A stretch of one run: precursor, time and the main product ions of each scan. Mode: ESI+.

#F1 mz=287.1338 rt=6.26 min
94.0611 (5), 107.0527 (6), 110.0635 (5), 116.0491 (8), 117.0504 (4), 130.0568 (6), 162.0431 (5), 269.1256 (100), 270.1303 (24), 285.1277 (14), 287.1313 (43)

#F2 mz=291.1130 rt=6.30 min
92.0450 (9), 103.0496 (30), 108.0530 (8), 109.0732 (11), 115.0514 (9), 117.0592 (22), 118.0595 (12), 121.0620 (36), 123.0679 (13), 129.0694 (5), 130.0660 (36), 131.0644 (6), 138.0460 (6), 143.0668 (48), 144.0831 (16), 259.0604 (7), 272.1301 (6), 273.1276 (5), 274.1157 (5), 275.1344 (9), 289.1381 (19), 291.1101 (100)

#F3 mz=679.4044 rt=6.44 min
96.0416 (7), 97.0607 (5), 153.1298 (12), 181.1384 (6), 227.1280 (8), 280.1045 (4), 294.0868 (4), 301.1242 (4), 322.1016 (5), 393.9759 (4), 425.0959 (4), 438.0977 (4), 451.1377 (4), 452.1459 (8), 453.2685 (100), 454.0525 (4), 454.2661 (13), 455.2444 (8), 456.0876 (5), 495.3947 (4), 497.2288 (4), 663.4670 (4)

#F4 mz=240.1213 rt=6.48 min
103.0497 (8), 104.0446 (4), 108.0420 (12), 115.0507 (18), 121.0653 (4), 127.0558 (20), 128.0494 (32), 129.0496 (4), 130.0613 (8), 141.0569 (4), 143.0592 (5), 145.0645 (6), 146.0656 (11), 153.0626 (5), 154.0644 (100), 155.0595 (52), 156.0595 (7), 168.0692 (3), 169.0732 (7), 179.0608 (6), 181.0771 (36), 182.0778 (5)

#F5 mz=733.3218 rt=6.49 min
281.0590 (5), 299.0689 (6), 322.0887 (7), 341.0633 (4), 348.1025 (4), 363.1165 (5), 364.0806 (4), 463.1261 (5), 489.1753 (5), 504.1554 (5), 505.1823 (11), 506.1779 (100), 507.1848 (85), 508.1920 (18), 509.1801 (3), 524.1865 (19), 525.1910 (11), 548.2168 (13), 549.2185 (4)

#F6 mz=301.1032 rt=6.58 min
167.0620 (4), 265.0988 (4), 283.1074 (100), 284.1100 (25)

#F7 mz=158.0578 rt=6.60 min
51.9015 (10), 100.0682 (23), 102.0404 (56), 103.0538 (17), 129.0464 (22), 130.0677 (100), 131.0632 (41), 151.1669 (11)

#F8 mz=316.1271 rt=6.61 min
104.0616 (3), 107.0556 (4), 125.0731 (7), 128.0447 (11), 130.0607 (8), 132.0452 (3), 145.0732 (6), 146.0561 (7), 147.0639 (5), 156.0496 (5), 157.0926 (4), 250.0912 (4), 253.0964 (8), 268.1162 (3), 270.1189 (27), 271.1272 (11), 279.1026 (3), 280.0999 (6), 298.1173 (100), 299.1210 (25), 300.1183 (6), 314.1642 (9)

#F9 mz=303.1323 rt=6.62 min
134.0597 (20), 135.0583 (3), 140.0502 (5), 152.0678 (5), 265.1006 (7), 283.1052 (100), 284.1101 (56), 285.1093 (9), 286.1157 (3), 301.1200 (15), 303.1335 (14)

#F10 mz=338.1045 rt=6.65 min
95.0077 (75), 96.0393 (44), 103.0569 (43), 109.0614 (81), 117.0548 (77), 125.0997 (44), 130.0616 (93), 154.0659 (62), 158.0632 (46), 177.0959 (47), 230.0644 (47), 260.1193 (65), 263.1124 (57), 272.1101 (51), 276.1038 (69), 279.1216 (46), 292.1440 (45), 319.0829 (47), 320.1527 (45), 321.0667 (46), 321.1667 (49), 336.1642 (100)

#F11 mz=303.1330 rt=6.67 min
106.0640 (9), 107.0482 (5), 130.0637 (4), 134.0582 (33), 152.0672 (6), 167.0626 (4), 265.0963 (5), 283.1059 (100), 284.1091 (47), 285.1219 (14), 286.1172 (4), 301.1222 (10), 303.1353 (21)

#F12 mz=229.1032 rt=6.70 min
97.0713 (4), 98.0578 (17), 104.0494 (3), 107.0585 (5), 108.0723 (6), 114.0564 (10), 115.0477 (4), 117.0614 (7), 121.0710 (10), 122.0802 (3), 125.0702 (100), 126.0713 (6), 143.0783 (4), 147.0860 (4), 153.1013 (6), 181.0978 (34), 182.0988 (5)

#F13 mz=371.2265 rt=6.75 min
97.9998 (18), 101.0497 (31), 110.0596 (29), 123.0838 (32), 127.0305 (18), 130.0668 (44), 133.0835 (19), 146.0564 (27), 273.0860 (23), 282.1460 (22), 311.1506 (20), 322.1180 (18), 325.0659 (21), 333.1049 (24), 335.1589 (18), 339.1548 (21), 351.1656 (32), 352.1427 (35), 353.1006 (32), 355.1604 (23), 356.1167 (20), 369.1443 (100)

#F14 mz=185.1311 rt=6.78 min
91.0458 (70), 94.9868 (23), 95.0479 (31), 97.0021 (28), 102.0370 (23), 103.0688 (24), 105.0663 (61), 107.0771 (20), 109.0829 (48), 110.0115 (20), 111.0588 (18), 112.1188 (62), 113.0328 (26), 114.0949 (100), 115.0741 (25), 117.0483 (24), 137.0183 (23), 139.1132 (46), 140.1087 (30), 140.9977 (18), 141.1005 (28), 183.0863 (42)

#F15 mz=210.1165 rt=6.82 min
91.0482 (100), 92.0512 (14), 95.0467 (27), 102.0424 (8), 107.0501 (28), 108.0617 (23), 109.0620 (4), 115.0525 (7), 117.0528 (7), 119.0462 (80), 120.0533 (9), 121.0752 (6), 122.0796 (4), 123.0641 (4), 130.0629 (4), 133.0675 (5), 136.0521 (9), 151.0745 (90), 152.0838 (9)

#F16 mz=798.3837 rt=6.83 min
120.0787 (11), 261.1238 (100), 262.1250 (31), 263.1264 (4), 521.2360 (36), 522.2399 (26), 523.2440 (5)

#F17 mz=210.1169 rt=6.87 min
91.0498 (100), 92.0552 (7), 95.0451 (17), 98.0601 (5), 103.0534 (3), 107.0501 (26), 108.0588 (8), 115.0464 (4), 119.0470 (63), 120.0539 (7), 121.0643 (3), 136.0517 (9), 151.0745 (90), 152.0802 (9)

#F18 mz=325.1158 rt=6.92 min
97.0355 (17), 106.0652 (17), 107.0481 (100), 108.0519 (13), 116.0452 (7), 118.0808 (11), 119.0403 (4), 125.0333 (6), 133.0490 (6), 134.0597 (6), 136.0741 (5), 146.0609 (9), 152.0130 (4), 162.0511 (4), 277.0905 (5), 280.0914 (10), 290.1067 (7), 297.1135 (15), 306.1188 (5), 307.1129 (10), 308.1204 (12), 323.1242 (5)

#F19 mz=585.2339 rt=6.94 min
97.0353 (10), 107.0471 (17), 120.0773 (17), 125.0321 (4), 261.1228 (34), 262.1270 (5), 325.1172 (100), 326.1238 (23), 327.1235 (3)

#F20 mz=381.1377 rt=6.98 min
108.0462 (8), 109.0548 (11), 110.0537 (4), 123.0698 (10), 124.0607 (3), 130.0725 (3), 133.0477 (7), 150.0762 (100), 151.0846 (5), 162.0782 (3), 218.1364 (7), 305.1016 (3), 363.1332 (16), 364.1304 (5), 365.1411 (3), 379.1797 (3)

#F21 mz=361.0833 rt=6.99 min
96.0701 (8), 106.0624 (7), 107.0506 (19), 109.0754 (7), 110.0682 (100), 123.0797 (55), 124.0862 (22), 135.0759 (6), 151.0791 (7), 269.0880 (8), 281.1025 (16), 282.1005 (14), 296.1415 (18), 297.1244 (10), 300.1056 (7), 313.1068 (8), 319.0818 (8), 327.0987 (7), 342.1524 (12), 344.1652 (9), 345.1164 (10), 359.1438 (22)

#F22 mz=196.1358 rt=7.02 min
93.0516 (15), 94.0600 (59), 95.0634 (16), 96.9827 (5), 97.0716 (5), 98.0560 (4), 103.0426 (4), 107.0498 (4), 109.0457 (4), 110.0728 (6), 112.0709 (5), 115.0523 (7), 116.0421 (4), 121.0715 (6), 122.0572 (100), 123.0668 (15), 124.1001 (4), 144.0788 (4), 148.0580 (7), 158.0516 (5), 162.0912 (4), 178.1353 (4)

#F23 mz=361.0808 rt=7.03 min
95.0061 (7), 107.0603 (6), 109.0700 (10), 110.0690 (100), 111.0797 (7), 117.0584 (6), 122.0703 (5), 123.0746 (86), 124.0847 (53), 125.0850 (6), 144.0402 (7), 151.0928 (7), 272.0868 (6), 279.1203 (5), 281.1018 (14), 282.1172 (7), 295.1148 (5), 296.1374 (50), 312.1168 (5), 319.1507 (5), 343.1859 (11), 359.1521 (13)

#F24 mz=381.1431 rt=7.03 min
96.0496 (5), 108.0474 (4), 109.0533 (7), 123.0665 (17), 133.0475 (6), 134.0485 (2), 135.0592 (3), 136.0734 (3), 150.0780 (75), 151.0762 (6), 159.0639 (2), 218.1405 (4), 273.0960 (2), 277.0936 (3), 305.0827 (6), 363.1410 (15), 364.1325 (6), 365.1270 (2), 379.1869 (5), 381.1434 (100)

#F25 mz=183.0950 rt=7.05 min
89.0333 (3), 113.0362 (3), 114.0431 (4), 115.0527 (100), 116.0537 (15), 128.0592 (3), 140.0485 (6), 141.0541 (5), 183.0933 (11)

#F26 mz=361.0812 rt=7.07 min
96.0526 (4), 107.0608 (5), 110.0695 (100), 111.0743 (5), 123.0767 (49), 124.0854 (64), 125.0843 (4), 264.1026 (3), 281.1097 (7), 282.1105 (12), 359.1689 (10)

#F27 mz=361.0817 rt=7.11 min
96.0506 (4), 107.0581 (8), 108.0545 (5), 110.0698 (100), 111.0755 (4), 122.0668 (5), 123.0763 (64), 124.0843 (71), 125.0854 (3), 281.1061 (5), 282.1115 (7), 359.1338 (4)

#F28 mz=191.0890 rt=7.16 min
100.0173 (46), 102.0320 (100), 103.0464 (90), 104.0480 (42), 105.0147 (44), 107.0557 (34), 108.0371 (52), 114.0512 (29), 116.0693 (33), 117.0445 (46), 118.0576 (85), 120.0373 (58), 129.0414 (37), 130.0541 (32), 131.0587 (44), 133.0742 (86), 134.0775 (47), 141.0453 (36), 146.0603 (50), 156.0621 (46), 160.1326 (49), 173.0645 (70)

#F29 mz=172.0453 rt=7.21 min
94.9892 (4), 98.0052 (7), 99.0247 (9), 112.0202 (53), 113.0270 (53), 114.0241 (6), 114.0968 (4), 115.0482 (15), 126.0348 (100), 127.0302 (8), 142.0583 (3), 144.0517 (8), 158.0938 (3)

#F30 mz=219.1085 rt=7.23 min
91.0498 (27), 96.0484 (8), 103.0517 (88), 104.0483 (34), 105.0637 (16), 108.0452 (38), 109.0494 (33), 113.0336 (23), 115.0512 (42), 116.0573 (19), 117.0553 (35), 118.0550 (17), 120.0786 (100), 121.0800 (19), 123.0590 (28), 128.0602 (13), 130.0620 (21), 131.0603 (21), 132.0601 (13), 135.0579 (8), 142.0690 (10), 150.0824 (32)

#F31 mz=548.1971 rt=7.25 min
103.0507 (22), 120.0770 (100), 122.0687 (32), 125.0701 (20), 130.0601 (24), 261.1165 (79), 280.1313 (19), 282.1240 (20), 284.1046 (31), 286.1032 (29), 288.1173 (82), 290.1593 (26), 291.1083 (23), 300.1314 (25), 312.1477 (46), 329.1221 (33), 333.0597 (50), 334.0540 (20), 530.2365 (45), 531.2386 (38), 532.2066 (30), 545.2005 (19)

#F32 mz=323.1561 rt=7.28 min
102.0339 (7), 103.0349 (4), 111.0891 (3), 114.0497 (5), 115.0522 (4), 122.0618 (5), 123.0863 (14), 124.0917 (4), 130.0615 (4), 134.0566 (5), 137.1090 (7), 152.0957 (3), 159.0632 (6), 261.1490 (13), 277.1420 (6), 279.1606 (4), 303.1349 (37), 304.1405 (15), 305.1418 (22), 306.1496 (5), 307.1331 (6), 323.1600 (100)

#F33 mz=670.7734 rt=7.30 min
120.0759 (16), 254.1098 (12), 261.1212 (100), 262.1230 (24), 279.0893 (18), 280.0916 (65), 309.1149 (12), 319.1267 (12), 352.1399 (16), 357.1275 (18), 360.1359 (15), 400.1519 (23), 409.2112 (14), 410.1504 (18), 412.1528 (35), 412.6507 (20), 425.1517 (14), 437.1251 (11), 556.1708 (13), 581.2248 (21), 583.2433 (18), 605.1893 (13)

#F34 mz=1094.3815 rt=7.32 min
314.0337 (11), 315.0424 (11), 316.0408 (25), 333.0524 (15), 356.0614 (16), 366.0416 (15), 389.0636 (15), 483.0911 (45), 484.1250 (12), 531.1241 (11), 574.1479 (13), 575.1513 (13), 592.1586 (27), 593.1580 (15), 610.1669 (30), 834.2617 (33), 835.2562 (24), 836.2448 (14), 850.2816 (15), 852.2787 (100), 853.2822 (43), 854.3075 (12)

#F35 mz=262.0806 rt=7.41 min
91.0508 (4), 98.0433 (5), 102.0490 (4), 103.0511 (56), 104.0526 (5), 114.0525 (17), 120.0782 (100), 121.0813 (9)

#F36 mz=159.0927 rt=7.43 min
90.0602 (16), 92.0434 (17), 97.9954 (31), 99.1270 (7), 102.0615 (26), 103.0471 (22), 105.0527 (19), 115.0498 (8), 116.1046 (35), 117.0514 (18), 130.0582 (100)

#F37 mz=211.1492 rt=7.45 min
86.0925 (6), 97.0356 (10), 98.0518 (59), 99.0725 (4), 109.0798 (14), 110.0677 (7), 112.0275 (7), 113.0679 (10), 114.0921 (100), 115.0636 (10), 125.0692 (8), 126.0694 (5), 127.0864 (14), 137.0703 (14), 138.1253 (38), 139.1362 (5), 140.0402 (5), 153.0625 (8), 154.0738 (19), 155.0706 (7), 155.1535 (15), 183.1439 (8)

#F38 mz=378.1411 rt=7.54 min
91.0477 (1), 98.0562 (1), 107.0531 (2), 118.0610 (1), 130.0616 (2), 261.0764 (2), 269.0891 (1), 272.0976 (3), 286.1218 (2), 287.1092 (4), 315.1146 (7), 316.1248 (2), 317.0987 (1), 331.1165 (3), 332.1363 (3), 333.1352 (2), 343.1121 (3), 360.1350 (14), 361.1209 (15), 362.1328 (3), 376.1647 (4), 378.1432 (100)

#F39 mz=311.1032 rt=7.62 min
95.0317 (25), 103.0548 (5), 107.0720 (5), 109.0506 (7), 120.0415 (22), 121.0572 (5), 129.0458 (6), 130.0586 (8), 134.0564 (100), 135.0699 (32), 146.0533 (9), 148.0447 (5), 163.0621 (24), 266.1284 (5), 279.0698 (5), 283.1043 (17), 292.1468 (9), 293.0995 (14), 294.1375 (5), 295.1158 (15), 296.0968 (5), 309.1208 (15)

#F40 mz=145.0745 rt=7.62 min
99.0181 (22), 104.0520 (56), 106.9929 (55), 111.9179 (22), 112.0164 (47), 113.0342 (100), 114.0334 (42), 117.0506 (43), 126.0352 (66)

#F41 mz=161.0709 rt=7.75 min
91.0524 (7), 92.0281 (24), 93.0259 (73), 100.0120 (35), 104.0519 (49), 107.0314 (26), 108.0439 (49), 115.0523 (22), 117.0459 (51), 119.0381 (31), 121.0439 (19), 127.8621 (17), 132.0471 (56), 133.0689 (36), 134.0546 (100)

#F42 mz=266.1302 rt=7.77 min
98.0593 (22), 104.0511 (9), 105.0436 (12), 114.0281 (8), 115.0518 (16), 117.0626 (11), 118.0625 (9), 123.0790 (81), 127.0505 (17), 128.0505 (28), 130.0604 (24), 132.0682 (9), 133.0718 (13), 153.0573 (32), 154.0685 (100), 155.0666 (34), 156.0624 (13), 181.0734 (19), 182.0690 (12), 191.2053 (9), 252.0605 (10), 264.1342 (14)

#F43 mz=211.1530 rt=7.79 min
97.0417 (9), 98.0551 (100), 99.0641 (8), 108.0760 (5), 109.0815 (7), 110.0651 (3), 112.0243 (3), 113.0660 (5), 114.0893 (41), 125.0669 (8), 126.0659 (3), 127.0824 (7), 137.0699 (6), 138.1262 (38), 139.1307 (5), 153.0664 (5), 154.0725 (20), 155.0778 (4), 155.1537 (13), 183.1500 (11)

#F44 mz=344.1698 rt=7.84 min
150.0761 (5), 258.0980 (25), 259.0999 (5), 276.1087 (100), 277.1114 (16), 344.1700 (93)

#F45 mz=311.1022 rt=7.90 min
95.0328 (31), 100.0703 (10), 105.0330 (6), 106.0749 (6), 109.0595 (6), 117.0539 (17), 118.0678 (10), 120.0427 (33), 127.0219 (7), 130.0596 (18), 134.0586 (100), 135.0654 (42), 136.0663 (14), 146.0584 (7), 148.0394 (33), 163.0687 (9), 278.0680 (8), 292.1038 (7), 293.0811 (19), 294.1091 (12), 295.1161 (9), 309.1234 (9)

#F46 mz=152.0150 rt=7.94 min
93.0239 (6), 94.0312 (6), 95.0596 (6), 95.9941 (5), 96.0668 (6), 97.0080 (79), 107.0365 (3), 108.0603 (8), 110.9880 (5), 120.0314 (6), 121.0438 (11), 121.0907 (6), 122.0397 (4), 124.0166 (13), 125.0203 (6), 134.0070 (21), 138.0725 (4), 152.0156 (100)

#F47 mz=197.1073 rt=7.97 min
91.0451 (19), 92.0460 (20), 94.0305 (20), 97.0716 (21), 100.0741 (30), 102.0426 (51), 103.0478 (38), 104.0473 (25), 108.0694 (25), 109.0718 (40), 115.0550 (60), 116.0404 (42), 121.0070 (24), 126.0867 (19), 129.0581 (30), 135.0799 (28), 137.0932 (21), 152.1172 (23), 154.0635 (100), 155.0727 (31), 181.0693 (23), 182.0840 (36)

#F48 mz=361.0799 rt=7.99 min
96.0530 (3), 108.0536 (3), 110.0703 (100), 111.0704 (5), 112.0400 (4), 122.0683 (9), 123.0763 (61), 124.0839 (94), 125.0906 (8), 130.0588 (9), 152.0087 (4), 158.0581 (3), 264.1047 (5), 280.1222 (3), 281.0980 (5), 282.1089 (14), 283.0883 (7), 284.1230 (5), 285.1035 (4), 288.1470 (4), 359.1690 (9)

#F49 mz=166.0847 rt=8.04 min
92.0374 (28), 94.0696 (48), 96.0596 (56), 97.0711 (51), 101.9732 (15), 102.0626 (49), 102.9802 (7), 103.0521 (40), 104.0449 (74), 105.0418 (83), 106.0716 (85), 107.0582 (31), 109.0738 (48), 116.0524 (44), 119.0757 (66), 120.0770 (100), 121.0665 (74), 133.0708 (48), 135.0875 (10), 146.0674 (35)

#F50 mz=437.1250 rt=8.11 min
110.0748 (5), 122.0672 (26), 123.0742 (20), 133.0575 (5), 136.0686 (9), 272.0997 (7), 280.0740 (6), 287.1432 (5), 289.0898 (6), 306.1223 (8), 307.1159 (6), 309.0847 (6), 322.1026 (6), 347.1229 (7), 371.1237 (6), 392.1050 (6), 418.1200 (8), 418.2797 (8), 419.1402 (8), 420.2241 (6), 435.1851 (11), 437.1249 (100)

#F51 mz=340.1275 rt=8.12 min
96.0751 (22), 106.0645 (49), 107.0787 (32), 109.0802 (32), 110.0748 (30), 119.0479 (24), 129.0639 (23), 134.0617 (85), 144.0430 (64), 152.0869 (26), 155.0628 (24), 265.1211 (22), 293.1334 (32), 295.1344 (38), 296.1139 (71), 297.1429 (23), 310.1945 (27), 313.0874 (36), 322.1842 (29), 323.1513 (32), 324.1349 (56), 338.1713 (100)

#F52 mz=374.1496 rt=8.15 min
98.0526 (7), 103.0460 (11), 105.0498 (8), 109.0745 (17), 130.0632 (54), 131.0678 (9), 158.0554 (25), 259.0931 (7), 266.1336 (10), 283.1217 (7), 308.1771 (7), 309.1752 (8), 315.1079 (30), 316.1266 (15), 337.1148 (11), 340.1243 (12), 354.1780 (58), 355.1752 (18), 356.1288 (10), 357.1299 (10), 358.1234 (14), 372.1875 (100)

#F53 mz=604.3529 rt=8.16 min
98.0830 (10), 105.0702 (11), 130.0609 (14), 277.0780 (13), 285.1223 (11), 286.1169 (11), 288.1381 (17), 295.1049 (12), 308.0933 (12), 314.1063 (13), 316.1495 (12), 317.1429 (13), 328.1297 (10), 372.1804 (14), 373.1833 (13), 374.1467 (43), 375.1271 (26), 377.1373 (13), 460.1610 (11), 587.3344 (100), 588.3392 (15), 602.1979 (22)

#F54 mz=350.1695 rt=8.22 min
110.0590 (100), 130.0604 (5), 267.0786 (3), 285.0944 (3), 308.1089 (6), 311.0704 (6), 329.0775 (10), 331.1365 (5), 332.1033 (6), 348.1477 (5)

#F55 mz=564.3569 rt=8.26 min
111.0381 (9), 133.0808 (10), 265.1472 (9), 267.0589 (9), 282.0903 (7), 309.1903 (9), 322.1044 (8), 329.0793 (7), 352.0797 (9), 353.2068 (9), 356.0679 (32), 397.0970 (19), 493.2198 (10), 503.3017 (9), 534.2173 (7), 538.2029 (19), 547.3265 (100), 548.1866 (7), 548.3401 (22), 549.3179 (10), 562.2491 (10), 564.3498 (35)

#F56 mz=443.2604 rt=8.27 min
111.0612 (10), 122.0625 (8), 123.0728 (12), 233.1257 (28), 256.0898 (12), 265.1089 (10), 274.1493 (100), 276.1381 (18), 281.1291 (9), 286.1393 (13), 297.1207 (9), 305.1516 (8), 314.1230 (10), 325.0728 (13), 328.7245 (8), 351.0852 (10), 360.1269 (8), 380.2144 (11), 414.1110 (9), 424.2010 (16), 427.1484 (10), 441.2142 (49)

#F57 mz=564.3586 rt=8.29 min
133.0803 (16), 265.1005 (6), 283.1641 (9), 309.1932 (5), 310.0626 (8), 311.0598 (7), 329.0781 (5), 335.1295 (5), 338.1021 (5), 353.1434 (7), 353.1905 (6), 356.0689 (28), 459.2851 (6), 474.1850 (16), 493.2251 (6), 503.3133 (14), 538.2052 (9), 547.3315 (100), 548.3306 (17), 549.3107 (6), 562.2545 (9), 564.3507 (42)

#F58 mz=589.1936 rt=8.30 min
107.0499 (20), 121.0637 (17), 267.0859 (17), 274.0882 (17), 281.0916 (20), 303.0827 (54), 326.1052 (21), 327.0968 (21), 330.1247 (21), 335.1978 (19), 361.0931 (21), 364.1135 (31), 379.1084 (36), 398.2023 (19), 458.2702 (16), 493.1958 (100), 494.2165 (33), 495.2236 (17), 516.2199 (27), 572.1535 (18), 574.2274 (18), 587.2366 (24)

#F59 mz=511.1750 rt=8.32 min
107.0451 (39), 114.0296 (19), 121.0230 (46), 130.0628 (44), 131.0589 (20), 143.0682 (28), 266.1237 (28), 282.1276 (27), 283.0653 (19), 285.1197 (30), 299.0970 (54), 300.1423 (22), 302.0896 (33), 303.0603 (33), 320.0426 (45), 321.0592 (21), 333.1366 (20), 335.1335 (23), 478.1756 (19), 494.1664 (35), 495.2099 (21), 509.2157 (100)

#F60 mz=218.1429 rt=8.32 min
96.0523 (5), 104.0493 (5), 106.0392 (76), 108.0544 (22), 109.0523 (6), 116.0468 (6), 123.0635 (8), 128.0502 (4), 133.0489 (51), 134.0492 (8), 150.0780 (100), 151.0764 (11), 162.0771 (24)

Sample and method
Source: Bacteria (unidentified marine isolate)
MS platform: micrOTOF-Q II
This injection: material: bacterial culture extract; medium: A1 liquid medium; method: C18 reverse phase, ESI positive, micrOTOF-Q II; extract: ethyl acetate; insecticidal activity class: C
Title: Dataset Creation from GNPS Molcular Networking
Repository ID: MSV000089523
